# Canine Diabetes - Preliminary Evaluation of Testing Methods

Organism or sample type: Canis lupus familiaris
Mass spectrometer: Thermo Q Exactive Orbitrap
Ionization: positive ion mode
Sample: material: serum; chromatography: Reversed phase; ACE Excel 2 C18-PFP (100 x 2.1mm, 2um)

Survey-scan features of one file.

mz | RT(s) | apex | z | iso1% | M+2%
142.097 | 978 | 1.7e5 | - | - | -
91.008 | 978 | 3.4e5 | - | - | -
92.503 | 978 | 3.0e5 | - | - | -
89.008 | 979 | 4.1e5 | - | - | -
89.507 | 979 | 3.9e5 | - | - | -
118.028 | 980 | 2.9e5 | - | - | -
110.991 | 980 | 2.7e5 | - | - | -
286.228 | 980 | 5.5e5 | 1 | 23 | -
90.504 | 980 | 4.3e5 | - | - | -
84.064 | 981 | 5.8e5 | - | - | -
92.503 | 981 | 3.1e5 | - | - | -
70.991 | 981 | 1.8e5 | - | - | -
91.008 | 982 | 3.5e5 | - | - | -
89.507 | 983 | 3.7e5 | - | - | -
70.991 | 983 | 1.7e5 | - | - | -
81.045 | 983 | 4.4e5 | - | - | -
81.520 | 984 | 1.9e5 | - | - | -
97.076 | 984 | 4.5e5 | - | - | -
108.068 | 984 | 1.9e5 | - | - | -
81.045 | 985 | 4.8e5 | - | - | -
87.092 | 985 | 3.0e5 | - | - | -
70.991 | 985 | 2.1e5 | - | - | -
81.520 | 985 | 1.9e5 | - | - | -
123.079 | 986 | 2.8e5 | - | - | -
89.507 | 986 | 3.4e5 | - | - | -
111.054 | 986 | 1.7e5 | - | - | -
89.008 | 987 | 3.7e5 | - | - | -
91.008 | 988 | 3.3e5 | - | - | -
70.991 | 988 | 1.8e5 | - | - | -
81.520 | 988 | 1.9e5 | - | - | -
91.008 | 989 | 3.6e5 | - | - | -
70.991 | 991 | 1.8e5 | - | - | -
81.520 | 991 | 1.7e5 | - | - | -
81.045 | 991 | 4.3e5 | - | - | -
110.989 | 992 | 3.3e5 | - | - | -
256.915 | 992 | 1.7e5 | 1 | 21 | -
89.008 | 992 | 3.3e5 | - | - | -
89.008 | 993 | 3.7e5 | - | - | -
92.503 | 993 | 3.0e5 | - | - | -
70.991 | 993 | 1.9e5 | - | - | -
832.583 | 995 | 7.0e5 | - | - | -
89.507 | 995 | 4.2e5 | - | - | -
81.520 | 995 | 1.9e5 | - | - | -
81.045 | 997 | 2.4e5 | - | - | -
70.991 | 997 | 1.6e5 | - | - | -
89.008 | 998 | 3.4e5 | - | - | -
111.054 | 998 | 2.3e5 | - | - | -
149.023 | 998 | 2.2e5 | - | - | -
89.507 | 998 | 3.9e5 | - | - | -
91.008 | 998 | 3.6e5 | - | - | -
413.265 | 998 | 1.7e5 | - | - | -
92.503 | 998 | 3.2e5 | - | - | -
285.645 | 998 | 2.1e5 | 2 | 41 | -
70.991 | 998 | 1.9e5 | - | - | -
91.008 | 999 | 3.6e5 | - | - | -
81.520 | 999 | 1.9e5 | - | - | -
85.076 | 999 | 8.7e5 | - | - | -
91.008 | 1000 | 3.2e5 | - | - | -
431.747 | 1000 | 3.0e5 | - | - | -
70.991 | 1001 | 2.0e5 | - | - | -
81.045 | 1001 | 2.6e5 | - | - | -
628.193 | 1001 | 8.3e5 | 1 | 57 | 40
81.520 | 1002 | 2.0e5 | - | - | -
85.076 | 1002 | 8.8e5 | - | - | -
91.008 | 1002 | 3.7e5 | - | - | -
89.507 | 1002 | 4.0e5 | - | - | -
89.008 | 1002 | 3.3e5 | - | - | -
103.086 | 1002 | 2.3e5 | - | - | -
432.249 | 1002 | 1.8e5 | - | - | -
432.746 | 1003 | 1.6e5 | - | - | -
833.587 | 1003 | 3.9e5 | - | - | -
358.367 | 1003 | 4.2e5 | 1 | 25 | -
750.542 | 1003 | 1.7e5 | - | - | -
139.988 | 1004 | 7.4e5 | - | - | -
89.507 | 1004 | 4.6e5 | - | - | -
89.008 | 1004 | 3.7e5 | - | - | -
188.978 | 1004 | 3.5e5 | - | - | -
92.503 | 1004 | 3.1e5 | - | - | -
91.008 | 1005 | 3.3e5 | - | - | -
81.520 | 1005 | 2.0e5 | - | - | -
110.989 | 1005 | 3.2e5 | - | - | -
421.763 | 1005 | 3.0e5 | - | - | -
228.195 | 1005 | 6.4e5 | 1 | 14 | -
85.076 | 1005 | 4.3e5 | - | - | -
226.180 | 1006 | 3.5e5 | 1 | 13 | -
81.520 | 1006 | 1.8e5 | - | - | -
111.051 | 1006 | 3.2e5 | - | - | -
85.076 | 1007 | 2.6e5 | - | - | -
81.045 | 1007 | 2.4e5 | - | - | -
89.008 | 1007 | 3.3e5 | - | - | -
140.995 | 1008 | 3.0e5 | - | - | -
92.503 | 1008 | 3.0e5 | - | - | -
89.008 | 1008 | 3.7e5 | - | - | -
111.519 | 1009 | 7.7e5 | - | - | -
81.520 | 1009 | 2.1e5 | - | - | -
92.503 | 1009 | 2.9e5 | - | - | -
89.507 | 1009 | 4.2e5 | - | - | -
125.082 | 1009 | 5.0e5 | 1 | 8 | -
91.008 | 1009 | 3.2e5 | - | - | -
110.989 | 1009 | 3.0e5 | - | - | -
70.991 | 1009 | 1.8e5 | - | - | -
134.032 | 1010 | 2.1e5 | - | - | -
703.564 | 1010 | 3.7e5 | - | - | -
182.022 | 1010 | 1.8e5 | - | - | -
339.344 | 1010 | 6.2e5 | 1 | 13 | -
89.507 | 1011 | 4.2e5 | - | - | -
91.008 | 1011 | 3.9e5 | - | - | -
133.033 | 1012 | 1.2e6 | - | - | -
114.016 | 1012 | 1.1e6 | - | - | -
92.503 | 1012 | 3.3e5 | - | - | -
111.051 | 1012 | 3.2e5 | - | - | -
141.983 | 1012 | 2.8e5 | - | - | -
81.520 | 1012 | 2.4e5 | - | - | -
141.528 | 1012 | 1.9e5 | - | - | -
134.529 | 1012 | 3.9e5 | - | - | -
104.107 | 1012 | 2.0e5 | - | - | -
81.045 | 1012 | 3.3e5 | - | - | -
145.985 | 1012 | 2.1e5 | - | - | -
122.096 | 1012 | 2.1e5 | - | - | -
102.066 | 1012 | 1.7e5 | - | - | -
111.519 | 1013 | 8.1e5 | - | - | -
70.991 | 1013 | 1.9e5 | - | - | -
110.989 | 1014 | 3.2e5 | - | - | -
111.066 | 1014 | 1.7e5 | - | - | -
84.064 | 1014 | 7.7e5 | - | - | -
91.008 | 1014 | 3.6e5 | - | - | -
81.520 | 1014 | 2.1e5 | - | - | -
422.761 | 1014 | 1.9e5 | - | - | -
89.008 | 1014 | 3.2e5 | - | - | -
102.074 | 1015 | 4.2e5 | - | - | -
88.076 | 1015 | 2.2e5 | - | - | -
110.023 | 1016 | 2.0e5 | - | - | -
228.007 | 1016 | 7.4e5 | - | - | -
143.958 | 1016 | 2.9e5 | - | - | -
92.503 | 1016 | 2.5e5 | - | - | -
785.587 | 1017 | 1.8e5 | - | - | -
111.054 | 1017 | 1.6e5 | - | - | -
812.611 | 1017 | 5.0e5 | 1 | 42 | -
757.555 | 1017 | 3.1e5 | - | - | -
143.081 | 1017 | 2.9e5 | - | - | -
248.170 | 1017 | 2.0e5 | - | - | -
704.568 | 1017 | 1.9e5 | - | - | -
215.983 | 1017 | 1.7e5 | - | - | -
699.598 | 1017 | 1.6e5 | 1 | 47 | -
788.611 | 1017 | 1.3e6 | 1 | 40 | -
185.989 | 1017 | 3.3e5 | - | - | -
244.190 | 1017 | 2.8e5 | 1 | 17 | -
698.607 | 1017 | 1.7e5 | - | - | -
228.195 | 1018 | 7.0e5 | 1 | 14 | -
226.179 | 1018 | 2.5e5 | 1 | 8 | -
81.520 | 1018 | 2.3e5 | - | - | -
70.991 | 1018 | 1.7e5 | - | - | -
91.008 | 1018 | 3.4e5 | - | - | -
92.503 | 1018 | 3.2e5 | - | - | -
89.008 | 1019 | 3.1e5 | - | - | -
181.014 | 1019 | 2.7e5 | - | - | -
81.520 | 1019 | 2.1e5 | - | - | -
110.989 | 1019 | 3.0e5 | - | - | -
123.091 | 1019 | 3.2e5 | - | - | -
270.315 | 1019 | 2.5e5 | 1 | 20 | -
103.955 | 1019 | 1.9e5 | - | - | -
140.068 | 1019 | 4.4e5 | - | - | -
108.081 | 1019 | 1.6e5 | - | - | -
165.113 | 1019 | 5.3e5 | - | - | -
111.050 | 1019 | 2.8e5 | - | - | -
756.552 | 1020 | 5.8e5 | - | - | -
111.053 | 1020 | 1.9e5 | - | - | -
784.580 | 1020 | 3.4e5 | - | - | -
110.990 | 1020 | 3.0e5 | - | - | -
100.039 | 1021 | 1.1e6 | 1 | 5 | -
74.060 | 1021 | 5.6e5 | - | - | -
114.068 | 1021 | 2.8e5 | - | - | -
97.052 | 1021 | 2.3e5 | - | - | -
119.081 | 1021 | 1.9e5 | - | - | -
175.098 | 1021 | 1.7e5 | - | - | -
84.064 | 1021 | 8.8e5 | - | - | -
160.074 | 1021 | 4.3e5 | - | - | -
200.092 | 1021 | 3.2e5 | - | - | -
178.084 | 1021 | 2.7e5 | - | - | -
139.074 | 1021 | 2.2e5 | - | - | -
147.066 | 1021 | 2.2e5 | - | - | -
165.077 | 1021 | 2.1e5 | - | - | -
135.066 | 1021 | 1.7e5 | - | - | -
136.087 | 1021 | 9.4e5 | 1 | 7 | -
148.087 | 1021 | 9.2e5 | - | - | -
154.097 | 1021 | 3.4e5 | - | - | -
162.090 | 1021 | 2.7e5 | - | - | -
181.108 | 1021 | 2.5e5 | - | - | -
177.077 | 1021 | 2.0e5 | - | - | -
100.063 | 1022 | 9.5e5 | - | - | -
166.097 | 1022 | 9.1e5 | - | - | -
123.055 | 1022 | 9.1e5 | - | - | -
191.092 | 1022 | 2.5e5 | - | - | -
97.076 | 1022 | 8.3e5 | - | - | -
110.071 | 1022 | 7.2e5 | - | - | -
108.056 | 1022 | 5.5e5 | - | - | -
165.089 | 1022 | 5.4e5 | - | - | -
72.044 | 1022 | 5.4e5 | - | - | -
152.082 | 1022 | 5.3e5 | - | - | -
126.074 | 1022 | 5.1e5 | - | - | -
109.063 | 1022 | 3.8e5 | - | - | -
138.102 | 1022 | 3.8e5 | - | - | -
136.050 | 1022 | 3.3e5 | - | - | -
194.116 | 1022 | 3.2e5 | - | - | -
159.066 | 1022 | 2.5e5 | - | - | -
150.066 | 1022 | 2.1e5 | - | - | -
141.066 | 1022 | 1.7e5 | - | - | -
126.078 | 1023 | 1.3e6 | 1 | 7 | -
206.116 | 1023 | 6.6e5 | 1 | 13 | -
189.113 | 1023 | 3.4e5 | - | - | -
166.085 | 1023 | 2.4e5 | - | - | -
150.090 | 1023 | 2.2e5 | - | - | -
109.040 | 1023 | 2.1e5 | - | - | -
80.049 | 1023 | 1.6e5 | - | - | -
149.094 | 1023 | 1.1e6 | - | - | -
151.074 | 1023 | 9.4e5 | - | - | -
215.116 | 1023 | 3.2e5 | - | - | -
100.052 | 1023 | 1.7e5 | - | - | -
110.047 | 1023 | 8.9e5 | 1 | 8 | 17
180.089 | 1023 | 1.8e5 | - | - | -
111.079 | 1024 | 1.1e6 | 1 | 7 | -
111.055 | 1024 | 9.1e5 | - | - | -
220.119 | 1024 | 7.7e5 | 1 | 11 | -
188.105 | 1024 | 6.1e5 | - | - | -
229.131 | 1024 | 6.1e5 | 1 | 14 | -
137.082 | 1024 | 6.0e5 | 1 | 9 | -
177.102 | 1024 | 2.7e5 | - | - | -
115.050 | 1024 | 2.3e5 | - | - | -
122.047 | 1024 | 1.8e5 | - | - | -
97.063 | 1024 | 1.7e5 | - | - | -
97.040 | 1025 | 1.8e5 | - | - | -
82.048 | 1025 | 1.1e6 | - | - | -
137.094 | 1025 | 2.3e5 | - | - | -
243.134 | 1025 | 6.6e5 | 1 | 15 | -
190.108 | 1025 | 4.1e5 | - | - | -
127.069 | 1026 | 3.8e5 | - | - | -
148.074 | 1026 | 2.0e5 | - | - | -
106.052 | 1026 | 1.6e5 | - | - | -
92.037 | 1027 | 1.0e6 | - | - | -
79.029 | 1027 | 9.1e5 | 1 | 6 | -
121.059 | 1027 | 3.3e5 | - | - | -
122.059 | 1028 | 3.1e5 | - | - | -
134.071 | 1029 | 1.0e6 | - | - | -
136.076 | 1029 | 2.2e5 | - | - | -
150.079 | 1029 | 2.2e5 | - | - | -
162.079 | 1029 | 2.1e5 | - | - | -
108.064 | 1031 | 1.9e5 | - | - | -
80.037 | 1033 | 1.9e5 | - | - | -
84.068 | 1036 | 2.8e5 | 1 | 4 | -
